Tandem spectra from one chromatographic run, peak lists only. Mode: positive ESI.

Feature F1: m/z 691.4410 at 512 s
133.0984|19.9
174.1352|13.7
187.0824|14.5
189.0886|15.2
190.0936|15.5
203.7859|14.0
205.0877|25.6
210.2114|19.4
223.1008|14.7
233.0809|34.1
234.0734|23.8
244.1315|19.1
251.0931|100.0
252.0988|29.5
269.1019|21.2
279.1620|20.4
307.1448|17.8
308.1504|17.8
338.8498|14.2
348.1526|17.3
439.2048|18.3
495.2526|18.9
516.3256|23.5
519.3050|18.6
520.3316|15.0
577.3583|16.0
579.3139|22.0
628.4444|14.5
629.4568|20.4
630.4796|17.3
631.4120|27.1
633.4684|17.8
687.4445|84.8
688.4487|85.0
689.4787|53.2
691.4395|64.4

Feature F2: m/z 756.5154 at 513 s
95.0722|12.2
107.9691|11.9
129.9894|26.0
157.8745|11.9
201.0872|14.1
227.9629|13.0
274.1414|13.0
283.1713|12.5
313.1362|11.9
320.1454|18.8
336.0748|12.5
365.3307|12.2
388.2139|12.7
413.2393|12.5
434.3009|15.9
454.2578|15.1
455.2544|11.9
482.2115|11.9
569.8087|15.1
584.3956|15.1
585.3923|15.9
639.3387|12.5
644.4330|12.2
656.3155|20.2
685.4411|84.6
686.4351|40.3
687.4434|21.2
688.4550|14.3
696.3552|24.1
696.5102|15.9
711.3804|44.6
712.3841|100.0
713.3845|33.2
714.3882|16.4
753.5029|18.0
754.5110|13.5

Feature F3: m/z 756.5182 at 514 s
107.9693|10.0
119.0192|11.2
147.0763|11.4
226.9494|11.8
246.1550|10.2
256.1292|11.4
305.1754|10.2
312.8126|11.2
320.1499|14.7
321.1521|21.7
360.1426|10.6
384.1116|13.7
404.2026|11.0
407.1972|10.2
472.2697|18.1
495.2547|13.7
524.2289|10.6
532.2889|15.5
559.8431|11.0
584.3869|12.0
640.2958|13.7
645.4077|11.8
646.3940|10.2
657.3203|12.4
685.4408|70.3
686.4370|100.0
687.4446|13.9
695.3619|16.3
696.3321|11.6
697.3384|12.0
699.1846|12.4
711.3831|36.5
712.3796|73.3
713.3837|22.5
714.3981|11.2
753.5444|11.0

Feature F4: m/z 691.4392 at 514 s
105.0730|10.0
128.0431|10.4
159.0758|13.0
161.0994|14.9
182.0770|11.0
182.1037|10.2
190.0883|13.2
200.1008|10.0
205.0899|41.2
206.0911|18.3
223.0939|17.0
233.0833|23.4
251.0918|62.7
252.0955|11.5
269.1015|18.0
308.1528|17.2
311.9367|11.0
325.1734|13.2
363.1758|10.2
387.2032|10.0
464.2450|16.3
495.2683|15.7
516.3340|11.7
517.3395|12.7
519.2915|11.3
611.4586|14.6
628.4915|11.9
629.4449|10.2
631.4056|15.1
632.3980|11.5
633.4268|13.6
686.8356|11.2
687.4438|61.6
688.4564|100.0
689.4937|44.2
691.4418|29.9

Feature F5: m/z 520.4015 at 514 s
107.9651|25.5
121.1041|25.0
129.0699|19.8
135.0806|20.3
149.0940|57.3
158.9618|18.2
163.1131|41.7
169.1629|22.4
178.1158|26.6
181.9506|18.2
188.1068|27.1
190.1223|18.8
196.1703|32.3
208.1334|17.2
210.1107|30.7
214.1195|22.4
214.9678|18.2
219.1020|18.2
220.1048|21.4
226.1996|25.5
232.0865|20.8
250.1446|100.0
251.0263|30.2
251.1514|22.4
253.1720|22.9
296.1515|36.5
301.0588|20.3
345.0849|25.5
349.1936|17.7
385.1896|27.1
407.1611|19.3
408.2735|23.4
454.2052|19.3
517.3829|59.4
518.3497|18.2
520.4014|29.7

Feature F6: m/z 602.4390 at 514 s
94.9781|6.5
133.0655|27.0
135.0416|10.8
148.0470|6.1
151.1458|7.2
161.0597|35.7
179.0741|27.9
180.0800|7.1
189.0558|25.5
190.0608|10.8
191.0609|6.2
207.0669|40.6
208.0651|7.6
221.0833|7.0
225.0753|100.0
226.0774|10.4
281.1367|5.9
321.1374|10.0
348.2458|6.2
376.0564|6.8
378.1911|8.9
417.2752|6.5
432.2327|6.0
433.2556|29.7
434.2452|7.7
434.2823|6.2
447.2250|6.1
488.3019|7.6
490.3158|27.8
491.3149|13.9
493.2787|24.0
545.3810|37.1
546.3993|8.0
590.2859|6.1
600.4224|16.3
602.4415|60.9

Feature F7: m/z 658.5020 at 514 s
119.0475|19.3
132.9837|22.2
179.0693|52.7
197.0740|23.4
205.0439|19.7
207.0681|52.7
216.0664|18.8
225.0763|100.0
226.0785|30.5
226.9666|18.8
235.9562|20.1
242.9503|24.7
252.8649|19.3
310.2271|18.8
322.8609|18.8
327.0721|27.2
341.1365|18.8
377.1881|26.8
383.1454|56.1
416.2488|19.7
434.2473|53.1
439.2011|43.1
471.7928|19.3
489.3217|29.3
495.2708|56.9
546.3837|58.2
549.3389|26.0
550.3417|34.3
551.3311|40.2
573.4448|21.3
595.3304|22.6
599.8942|21.3
601.4416|45.6
605.0724|19.7
656.4927|23.4
658.5032|79.1

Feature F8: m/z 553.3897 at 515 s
120.9838|13.5
122.0984|12.8
156.9459|11.4
158.9720|14.6
161.0011|11.7
179.1774|13.9
184.8943|12.8
186.0870|14.2
197.0860|12.8
223.0351|14.6
283.0581|11.4
298.3496|21.7
305.1757|14.9
311.2836|12.1
313.1897|14.6
315.1865|12.8
352.7212|16.0
363.8456|11.7
369.1991|12.8
402.2488|17.1
460.7144|11.4
473.3159|26.3
483.4064|12.1
501.0730|12.1
519.3094|33.8
519.3559|17.4
520.3179|14.6
528.4760|19.9
550.5398|17.4
550.6272|21.4
550.6752|13.2
551.3377|23.8
551.3892|37.4
551.6379|58.0
551.8341|18.5
553.3931|100.0

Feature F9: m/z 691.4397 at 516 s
114.1075|12.6
150.1249|10.9
160.0378|11.8
163.0735|12.6
200.1012|11.4
205.0880|12.8
216.0952|11.8
224.1034|12.6
226.9542|11.6
229.0435|11.8
229.0917|15.2
233.0774|17.6
251.0939|43.5
252.0999|19.8
293.0905|11.4
312.3027|15.7
346.1916|11.6
347.9900|10.9
383.1570|11.4
390.1858|14.0
425.1140|10.9
428.1685|11.6
436.2410|10.9
495.2560|11.6
496.2568|12.1
519.2920|18.6
576.3354|11.8
576.3634|13.3
628.2968|12.3
631.4236|25.1
632.4590|18.8
654.3381|10.9
687.4406|31.6
688.4507|100.0
689.4724|42.5
689.5128|40.1

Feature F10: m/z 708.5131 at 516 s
197.1027|19.5
216.9189|17.8
226.9489|18.7
243.9630|18.3
325.1218|23.2
328.0803|33.2
347.1366|21.2
363.8076|20.8
368.1940|17.4
371.1811|23.2
373.0524|17.4
383.1439|29.1
385.8302|19.1
439.2062|35.3
440.2160|24.5
460.0738|19.1
489.3144|18.7
495.2699|100.0
495.3556|17.8
496.2664|39.8
551.3321|41.5
552.3410|25.7
598.3798|22.4
607.3928|66.0
608.4081|29.9
608.5050|22.4
662.4564|18.3
663.4858|21.2
664.4507|17.8
669.4672|19.9
670.4733|17.0
686.4974|21.2
686.5339|19.1
687.4762|27.0
705.4818|29.9
706.4789|18.7

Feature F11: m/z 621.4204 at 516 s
129.9897|27.5
151.9889|13.4
226.9458|10.6
229.1158|12.8
232.0928|13.1
240.9621|13.4
242.9578|13.4
285.2758|12.2
290.8833|17.2
309.3240|10.6
310.0242|14.1
310.3195|14.7
311.2998|13.4
315.1688|11.6
329.1139|12.2
337.1857|11.9
338.3332|12.8
409.1529|12.5
420.2611|12.8
471.2920|12.8
505.4351|15.0
525.2051|13.7
553.3687|14.7
555.3556|16.2
558.3943|10.6
569.3207|10.9
577.3185|11.9
577.3651|15.9
587.4569|13.7
597.3805|12.2
618.4167|13.7
618.4962|15.6
619.4127|22.8
619.4329|11.2
619.4446|24.7
621.4205|100.0

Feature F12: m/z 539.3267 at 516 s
120.9114|12.2
128.9546|8.0
129.9885|28.0
132.9861|9.1
138.0296|8.8
147.0606|9.5
150.1711|10.9
184.8924|18.3
195.0708|9.7
216.0576|8.4
225.0464|8.6
247.9392|8.6
266.9984|13.9
267.9847|11.2
274.8144|10.9
281.2958|9.9
283.2654|16.4
291.2055|8.6
300.0695|9.1
339.9245|9.7
346.9805|16.2
347.9822|9.1
350.1165|8.4
359.0246|8.4
385.1588|10.7
441.2195|27.8
442.2174|20.2
459.0024|8.4
477.3164|9.7
497.2815|100.0
498.2829|54.9
499.2893|12.4
515.3112|10.9
537.3238|8.2
537.4035|16.2
539.3281|24.4

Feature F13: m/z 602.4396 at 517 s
143.0409|13.3
151.0812|16.2
158.9598|24.2
163.0835|16.8
177.1105|14.2
179.0755|39.5
179.8306|15.0
197.0941|13.3
207.0637|23.9
221.0744|12.1
225.0758|53.1
228.1435|12.1
244.8370|12.7
281.1411|12.7
285.8506|13.3
311.3008|15.9
329.3338|14.7
337.2036|13.3
347.1658|12.4
358.2859|12.4
365.2550|14.2
378.1832|22.7
433.2487|33.3
433.2941|12.1
466.3100|15.6
488.3082|15.9
490.3217|17.7
491.3084|28.0
493.2768|24.2
501.3086|19.2
534.1825|12.1
539.3099|12.4
545.3860|29.5
598.8947|12.7
600.4407|15.3
602.4386|100.0

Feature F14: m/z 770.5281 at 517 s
108.0807|100.0
109.0754|15.8
110.0786|8.4
116.0481|9.6
158.9656|16.8
170.0571|10.2
191.1214|8.4
211.9901|9.2
213.0026|11.2
226.9514|20.2
227.1315|8.2
265.1479|10.0
270.8955|10.6
273.0323|11.4
279.1535|11.6
294.9467|11.0
311.3008|10.6
317.2227|10.4
325.0353|9.2
345.2299|9.6
346.2435|8.8
357.8904|8.6
388.2468|10.0
391.2804|11.0
495.2725|8.4
496.3123|8.4
551.3328|11.2
663.4565|8.4
685.4411|15.0
686.4550|9.4
700.4698|11.0
766.4948|8.8
766.9396|8.4
766.9893|9.4
767.4813|13.4
768.5197|8.4

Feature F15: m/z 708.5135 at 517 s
107.9631|18.0
147.1198|19.3
173.0969|19.3
186.0623|28.3
191.1070|22.3
219.1227|18.9
226.9583|33.1
236.9907|22.7
238.1227|18.5
247.0844|18.9
264.9276|20.6
266.1016|19.3
268.1150|18.5
283.2654|18.9
290.8388|19.3
291.1104|20.6
291.1342|18.0
348.2978|19.7
377.2113|21.5
383.1431|26.6
439.2003|54.9
440.1419|21.0
495.2153|19.3
495.2636|100.0
496.2791|29.2
523.2633|20.6
551.3228|29.2
552.3281|43.4
607.4062|65.2
662.4652|20.6
663.4189|19.3
675.9515|24.9
705.3820|23.6
705.4532|34.3
705.4962|33.5
706.2015|21.9

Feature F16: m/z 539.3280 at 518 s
149.0411|4.8
167.0670|4.3
171.0652|7.5
203.0589|4.4
225.0450|4.8
227.0409|4.4
231.1226|4.3
235.0480|7.3
253.0509|4.6
253.2504|5.2
265.9626|4.5
281.0495|6.4
299.0666|8.3
299.3235|4.8
313.1779|5.2
328.8238|4.8
339.1461|4.3
356.3248|5.5
385.1369|6.6
408.1887|5.5
423.2227|5.8
441.2149|19.3
442.2192|5.5
456.9865|5.2
486.5384|4.4
497.2792|100.0
497.3623|5.1
497.8995|5.7
498.2850|31.2
498.5155|4.4
499.2886|9.6
515.2820|6.5
537.3412|11.4
537.3520|6.4
537.3701|9.4
537.3899|8.5

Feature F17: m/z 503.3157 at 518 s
95.0807|6.2
107.9710|9.1
131.0761|6.4
167.0695|5.2
182.8963|7.2
184.8943|8.9
190.1591|6.8
210.2659|9.5
215.1307|7.2
238.0207|5.6
252.8768|13.0
291.0553|6.0
330.8081|8.7
336.8810|6.4
339.9786|6.8
349.2372|6.4
354.9623|6.0
364.1821|8.1
371.1762|8.1
411.9813|6.6
422.2697|6.8
437.2292|6.8
447.2700|6.8
449.3222|7.9
461.4092|6.0
486.1872|7.8
487.3245|7.9
488.2850|25.0
489.2940|17.2
490.2771|6.8
490.3123|11.0
496.1956|6.4
497.7929|5.8
501.3357|13.2
501.3830|18.0
503.3126|100.0

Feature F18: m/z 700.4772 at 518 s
143.0881|10.4
150.1268|9.0
155.0684|8.7
165.0521|12.1
167.8370|10.7
173.0638|8.7
198.1260|8.2
201.1254|8.2
226.9506|10.4
228.1365|11.7
232.1404|10.4
246.1483|11.8
250.2253|9.1
256.1342|13.7
257.1332|10.6
261.1178|11.4
274.1427|16.2
284.1210|11.4
292.1646|12.8
303.1500|9.6
311.2934|9.8
320.1506|25.4
322.1529|10.3
416.2033|30.4
472.2706|12.9
528.3314|22.6
529.3403|17.7
584.3899|8.8
585.3912|11.2
588.3548|8.2
589.3627|10.3
640.4633|20.7
641.4538|15.5
645.4210|11.8
665.4092|8.2
700.4753|100.0

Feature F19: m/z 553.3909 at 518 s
105.1420|18.6
111.0388|15.9
129.9869|20.3
137.1048|19.9
149.0241|20.3
158.9639|31.0
169.0537|15.5
217.1086|15.5
243.9371|15.5
251.1738|21.7
253.2726|14.6
253.9953|14.2
260.7965|13.3
263.2062|12.8
266.8383|26.1
267.0042|19.5
270.2760|24.3
283.2589|19.9
291.1950|17.3
299.3479|23.0
314.1790|19.9
349.0996|16.4
419.5009|16.4
426.1389|18.6
438.9705|17.3
473.2668|15.9
485.2485|19.5
498.4593|18.6
500.6924|16.4
524.3505|18.1
550.0979|12.8
550.6280|46.0
551.3711|100.0
551.6243|59.7
551.6823|22.6
553.3891|49.6

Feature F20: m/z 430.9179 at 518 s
101.0700|26.5
149.0217|33.7
156.0092|47.9
158.9689|74.5
174.0876|43.9
177.1445|53.1
184.8936|44.9
205.9077|54.1
221.1241|5.1
260.0257|47.9
276.8862|49.0
309.2875|37.7
311.2980|100.0
312.2895|38.8
314.3025|34.7
348.3117|50.0
361.2369|11.2
368.3682|35.7
393.2963|34.7
398.1621|22.4
412.2843|44.9
429.2382|32.6
429.3089|76.5

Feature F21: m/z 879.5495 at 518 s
118.0460|7.5
129.9905|5.9
132.8228|5.8
134.9969|7.0
171.0964|6.7
172.1183|11.7
198.1007|5.7
213.1734|6.6
214.1305|7.9
214.1655|5.5
215.1217|8.6
216.1672|5.5
217.1054|100.0
218.0686|5.9
218.1071|9.6
219.1070|5.4
220.1219|8.6
222.1445|5.9
226.9478|5.9
244.9547|6.2
264.0917|5.8
265.9663|5.8
266.9781|5.7
301.2031|7.5
356.8547|5.8
451.2523|5.7
469.9042|6.3
471.1046|16.1
540.3361|5.7
585.8633|6.7
598.4456|6.5
605.9131|5.7
633.4532|5.9
709.3977|6.2
792.3722|5.8
815.5198|8.6

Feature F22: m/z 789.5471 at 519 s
122.0963|63.0
123.1010|42.1
124.0877|29.1
130.1606|78.8
131.1571|20.2
226.8670|21.6
226.9506|53.4
254.1550|28.1
265.9612|19.9
279.0791|24.7
282.1479|27.4
301.1527|35.3
307.1421|18.8
328.1469|24.3
329.1605|21.2
329.2426|26.0
351.2188|22.3
439.1946|36.6
495.2622|49.3
496.2645|20.5
501.3294|20.5
551.3233|24.7
607.3952|24.3
614.3865|22.9
616.4327|19.2
617.4171|20.2
666.4827|22.3
675.3806|22.6
709.3651|20.2
726.4932|20.5
727.5082|34.3
728.5101|27.4
731.4874|21.6
786.5067|100.0
787.5189|59.2
789.5391|86.3

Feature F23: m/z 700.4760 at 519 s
145.0631|13.7
152.1050|9.4
158.9628|12.8
165.0579|10.6
173.0598|12.5
175.0764|8.2
176.1393|9.1
200.1425|11.9
218.1562|8.4
219.1359|8.6
226.9514|12.8
228.1414|27.3
229.1255|15.5
246.1506|16.7
247.1405|9.0
256.1342|29.1
257.1414|8.3
274.1454|22.3
275.1204|8.8
275.1506|9.0
284.1279|9.7
292.1526|18.7
302.1349|39.6
311.2950|12.8
317.1685|11.1
320.1514|57.6
321.1535|15.2
416.2001|24.3
417.2164|14.4
476.2068|10.3
528.3267|47.2
529.3315|14.8
588.3546|20.2
640.4579|30.7
641.4462|10.6
700.4727|100.0

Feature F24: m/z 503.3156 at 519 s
109.0740|11.0
140.1370|12.1
152.0398|7.3
184.8866|22.6
226.9389|12.1
239.1027|11.6
256.9186|7.3
275.9431|10.7
277.0484|10.2
277.1445|8.2
278.0531|11.9
292.0680|7.6
293.0688|9.9
325.1958|10.7
328.9861|7.3
341.1869|9.0
356.2496|15.0
372.3477|9.6
383.2839|7.3
390.2589|11.6
416.3069|11.0
418.0996|10.4
434.4079|7.3
437.2422|9.9
447.2025|9.3
460.7680|9.0
470.9185|7.6
474.9091|14.1
488.2902|33.1
489.2909|21.2
500.4162|12.4
501.2979|7.9
501.3318|24.0
501.3714|17.5
501.4273|9.0
503.3152|100.0

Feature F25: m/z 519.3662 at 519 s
129.9891|9.2
131.0601|7.0
156.9502|6.7
158.9639|7.4
164.0655|8.5
184.8859|8.3
208.1787|8.3
221.0826|6.9
233.0449|6.7
246.0835|9.2
250.1433|7.0
266.3215|8.6
268.3065|7.2
277.1114|6.9
278.1195|7.4
293.3006|8.8
295.1145|10.9
296.1159|6.3
320.1371|7.2
321.1243|7.0
334.1686|6.2
363.1630|6.7
388.2523|7.2
402.2511|6.3
406.9229|7.9
407.1357|6.3
407.2415|62.2
408.2515|13.2
409.2385|6.3
463.3117|5.8
499.3527|12.0
502.5421|6.0
510.1151|7.2
515.5371|8.3
517.3707|23.1
519.3655|100.0

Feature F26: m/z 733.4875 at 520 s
107.9648|17.6
122.1045|20.0
149.1116|20.8
158.9635|35.1
175.9518|19.6
198.9897|16.7
208.9547|17.6
216.9179|16.7
226.9523|75.1
261.0741|17.1
274.1444|20.0
275.1435|20.4
320.1549|20.0
337.0877|29.8
338.0948|16.7
362.9297|31.8
379.0950|19.6
383.1475|20.8
409.1904|22.0
417.3065|17.6
431.1884|18.0
438.1493|18.0
449.2100|36.3
514.3493|17.6
551.3198|31.0
604.4588|19.6
662.4777|22.9
673.4378|31.8
673.4741|26.1
673.5105|17.6
674.4762|24.5
689.4338|19.6
702.3964|17.1
716.4813|20.0
731.5300|31.8
733.4839|100.0

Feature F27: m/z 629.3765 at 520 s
106.9435|7.1
130.1594|6.7
158.9940|8.6
175.9570|9.5
179.0621|8.2
189.0464|6.9
218.9129|7.1
221.0589|9.7
226.9569|8.2
252.8768|9.0
269.2593|9.7
269.8769|9.0
281.3450|8.0
340.3492|6.5
341.3597|6.5
344.9323|8.0
420.3123|8.2
463.1635|9.5
474.5361|7.4
491.2337|7.8
493.8530|8.6
508.4622|7.1
538.3842|7.6
559.3047|9.2
583.5194|12.8
587.8929|7.8
595.9066|8.0
613.7226|12.4
613.9692|8.0
626.3727|13.7
626.3880|7.6
626.4645|8.2
626.5243|8.4
627.4052|7.6
627.5759|7.4
629.3759|100.0

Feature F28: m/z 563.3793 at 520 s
106.9703|21.0
129.9869|18.1
130.1571|27.5
139.0717|32.7
158.9666|25.7
185.8853|17.5
198.0727|24.5
203.1808|17.5
221.9743|19.9
224.0071|23.4
224.8838|27.5
226.9521|40.9
227.0108|32.2
236.9931|21.6
267.2675|27.5
273.1597|16.9
281.2888|25.7
282.2903|23.4
299.2029|17.5
310.3173|24.0
312.3190|21.0
319.1585|29.8
328.3511|22.2
390.6522|22.8
448.3691|19.9
449.2839|19.3
463.2963|21.0
477.2715|18.1
479.2214|18.7
485.2966|21.0
503.3545|18.1
513.8574|22.2
531.2501|18.7
560.4774|25.7
561.3761|100.0
561.7833|19.3

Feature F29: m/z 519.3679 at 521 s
126.8476|3.5
134.0921|3.4
136.1210|3.9
136.9737|3.4
143.1168|4.2
181.8027|4.1
184.8830|3.4
193.0437|3.2
221.0385|2.9
233.0908|3.1
242.2493|3.4
249.0212|3.7
251.0517|3.3
269.1226|3.4
277.1107|7.2
282.2758|3.1
283.1209|3.2
288.2747|3.1
295.1192|5.7
298.3453|3.1
348.8323|3.9
350.4102|3.9
351.1744|3.2
395.9576|3.9
407.2404|62.2
408.2420|15.4
409.2344|3.5
409.2601|2.9
431.2244|3.4
473.3280|3.0
474.2984|3.9
493.2126|3.5
509.8867|3.7
516.4150|3.1
517.3760|7.6
519.3660|100.0

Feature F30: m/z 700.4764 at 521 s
131.0808|5.7
139.0437|5.3
147.0833|5.6
151.8609|5.2
173.0680|5.5
183.0312|5.2
217.1206|5.9
218.1453|6.2
226.9546|13.5
228.1404|18.2
229.1169|6.7
246.1502|13.7
247.1533|9.4
256.1371|13.8
265.1507|5.2
274.1478|7.2
275.1552|7.0
292.1579|9.6
302.1362|16.2
311.2921|6.5
317.1726|7.7
320.1484|26.9
321.1492|5.2
416.2035|15.7
417.2065|13.0
445.2543|5.5
528.3347|37.7
529.3416|6.4
555.9686|5.5
588.3386|10.4
589.3467|14.0
590.3591|6.9
640.4490|27.0
641.4625|20.3
642.4549|7.9
700.4751|100.0

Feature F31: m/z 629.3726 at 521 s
105.1442|13.0
121.0623|14.4
161.0537|11.6
181.0440|13.8
184.8951|10.2
193.1184|13.0
196.9821|10.7
245.0734|10.2
263.9497|11.0
267.0012|10.4
267.8637|10.7
279.1465|15.0
283.2683|24.3
313.1607|12.1
319.1946|13.0
337.8575|11.6
358.1422|12.7
373.1436|12.1
408.2012|12.1
409.1629|10.7
420.3048|11.0
431.2699|11.0
471.1006|10.7
505.4561|11.9
519.3726|13.3
557.4526|13.3
572.4102|11.3
573.7156|13.3
584.3908|10.4
593.0008|9.9
626.2802|9.9
626.3737|15.0
626.4306|9.9
626.7545|15.3
627.3854|12.1
629.3749|100.0

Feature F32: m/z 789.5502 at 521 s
122.0992|27.1
127.0842|19.0
130.1546|28.2
158.9663|24.6
205.0820|18.7
226.9481|32.4
236.0935|25.7
294.9428|22.9
301.1547|18.0
305.1494|21.8
317.1710|23.9
319.0986|19.4
328.1496|24.6
346.1565|45.1
349.1149|19.7
439.2046|18.0
463.3099|18.3
497.2697|18.7
565.2804|23.2
565.3135|17.2
587.2233|17.2
593.4251|28.2
617.4063|31.7
623.2118|17.6
677.4229|37.3
710.3761|20.8
727.5389|25.0
729.5350|26.0
730.5377|30.3
730.6748|17.6
776.5644|19.0
778.6845|17.6
786.5231|32.0
786.5841|19.7
787.5294|56.0
789.5385|100.0

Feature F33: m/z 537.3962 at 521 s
130.9874|28.5
137.1353|27.8
144.0827|31.9
147.1062|31.2
148.0661|29.2
158.9691|45.1
159.8612|27.8
182.9019|36.1
184.8944|73.6
197.9665|26.4
224.8901|21.5
227.1312|25.7
238.1745|20.1
243.1206|26.4
250.9849|19.4
251.1867|25.0
267.0950|22.2
269.9464|26.4
281.0466|34.7
282.2888|49.3
283.0540|29.2
299.0537|27.8
332.7081|22.9
339.2894|29.2
369.2035|29.9
371.1548|21.5
381.8014|37.5
398.7903|23.6
448.3909|22.9
473.2905|29.2
482.4123|25.7
496.2938|24.3
497.2910|36.8
521.1340|30.6
534.3923|31.9
537.3901|100.0

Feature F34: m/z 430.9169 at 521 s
121.0973|31.7
122.0981|26.0
134.0944|27.5
135.0225|7.7
158.9599|15.5
158.9892|32.4
184.8857|23.9
208.1330|31.7
215.0755|23.9
223.2039|34.5
226.9452|12.0
227.2662|20.4
229.0459|28.2
254.2939|27.5
311.2901|69.0
312.2878|24.6
345.2433|27.5
350.1309|23.9
365.2772|37.3
428.5009|12.7
429.3159|100.0

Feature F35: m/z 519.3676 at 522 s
165.0894|2.6
169.1002|3.0
176.8796|2.6
184.8891|3.7
197.9747|2.3
202.9879|2.3
213.9849|2.6
228.9853|2.6
239.0504|2.8
242.1994|3.0
250.9215|2.2
256.8740|2.5
271.0421|2.4
295.1146|5.2
296.1262|2.7
313.1989|2.4
349.3115|2.3
351.1925|2.6
359.1706|2.6
369.2931|2.2
398.9488|2.9
399.9352|2.6
403.2137|2.6
406.0526|2.7
406.1284|2.3
407.2405|28.6
408.1718|2.5
408.2423|15.1
409.2594|3.0
431.0213|2.3
437.9452|2.7
468.3652|2.5
484.3457|2.3
510.4793|2.6
517.3732|8.2
519.3651|100.0

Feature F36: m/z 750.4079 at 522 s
226.9516|2.1
251.0802|3.1
320.1481|2.0
333.0657|3.5
387.2090|5.2
471.1534|2.2
473.1514|2.2
521.2286|3.2
631.4295|4.3
632.4434|2.1
639.2562|2.0
653.3218|4.7
654.3148|4.4
655.3102|2.1
693.3476|23.9
694.3506|12.4
695.3491|12.0
696.3593|3.9
709.3792|100.0
710.3835|52.2
711.3786|60.2
712.3861|23.0
713.3710|2.2
713.3876|2.9

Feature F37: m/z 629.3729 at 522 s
130.0073|14.1
130.1571|22.4
156.9876|20.0
171.1094|18.4
173.1461|15.7
184.8881|16.9
185.9098|15.7
192.9494|25.5
287.1163|14.1
335.1371|15.3
341.1245|13.3
348.1650|21.2
364.8812|16.9
370.2270|12.5
374.2473|11.8
380.2041|15.3
386.1414|13.3
393.2488|11.8
408.2127|14.9
441.2961|18.8
486.4109|18.8
489.2067|12.9
496.2931|12.2
515.7812|12.9
520.3252|13.3
520.4111|12.5
549.3380|17.7
565.3979|14.5
570.2638|14.1
575.3511|15.7
580.7582|16.5
585.5067|16.5
625.3940|15.3
625.9316|15.7
626.4297|13.7
629.3773|100.0

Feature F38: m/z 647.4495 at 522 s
134.0919|4.7
151.0426|5.7
154.1626|6.0
158.9682|16.9
205.2314|4.1
206.9199|5.0
226.9501|4.9
234.1430|4.9
243.9432|5.3
267.0756|5.0
288.8659|4.7
317.2556|4.5
339.8941|4.2
350.1304|4.3
381.0117|4.2
405.1942|4.1
444.1689|4.2
449.0016|4.3
450.4239|5.0
451.8147|4.5
498.9258|4.2
517.3011|4.1
517.3418|4.6
518.2657|4.3
518.3337|4.2
527.4175|4.1
528.4069|5.6
535.3194|24.2
537.3381|4.8
580.0726|4.1
587.4346|4.6
602.4641|4.1
644.4793|4.5
645.4440|5.3
645.4943|11.0
647.4480|100.0

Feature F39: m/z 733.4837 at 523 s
105.1155|22.5
129.9914|20.2
135.0038|21.1
151.8509|24.3
158.9627|20.2
184.8773|24.8
208.8943|20.6
215.9751|21.1
226.9522|44.0
265.9718|25.2
271.1175|20.6
279.0905|40.4
297.0908|23.9
305.1654|22.0
307.0548|22.5
337.9412|22.9
352.8206|21.1
366.3692|23.4
381.9486|20.2
449.2426|35.8
471.2728|23.9
495.3225|22.9
509.2345|27.1
510.2218|22.0
561.3485|52.7
621.3546|32.1
649.4469|20.6
650.8831|22.0
671.6615|25.7
673.4561|27.5
673.4689|46.8
674.4850|22.9
729.6412|22.0
731.5227|23.4
731.5543|25.7
733.4819|100.0

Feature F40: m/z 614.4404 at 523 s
112.0477|9.8
184.9720|7.6
216.9238|9.2
217.1115|9.2
228.1939|8.8
228.9594|12.4
229.9350|10.5
255.2407|8.4
282.8229|7.8
284.2697|8.0
317.1280|8.6
348.2485|10.7
353.2731|7.5
356.0655|8.0
367.2116|8.8
373.8547|8.0
387.1786|7.6
390.1860|20.8
391.2425|9.2
402.3629|9.0
446.2308|7.5
447.0974|7.5
447.1479|8.4
453.3093|7.6
475.3169|7.5
502.3152|59.5
503.3150|17.8
517.2920|11.7
583.3416|9.9
593.3732|8.6
611.4171|8.6
612.3185|7.6
612.3823|8.4
612.8691|9.0
612.9218|7.6
614.4390|100.0

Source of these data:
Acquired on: maXis
Study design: Spectral library of NIH Natural Product Library compounds, each acquired as a single pure compound at 10 µM in methanol by LC-MS/MS. There is no biological comparison; the runs serve as reference spectra.
Method: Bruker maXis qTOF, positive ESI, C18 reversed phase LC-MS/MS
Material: natural product library compound MLS001047529
Run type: standard
Data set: NIH Natural Products Library
MassIVE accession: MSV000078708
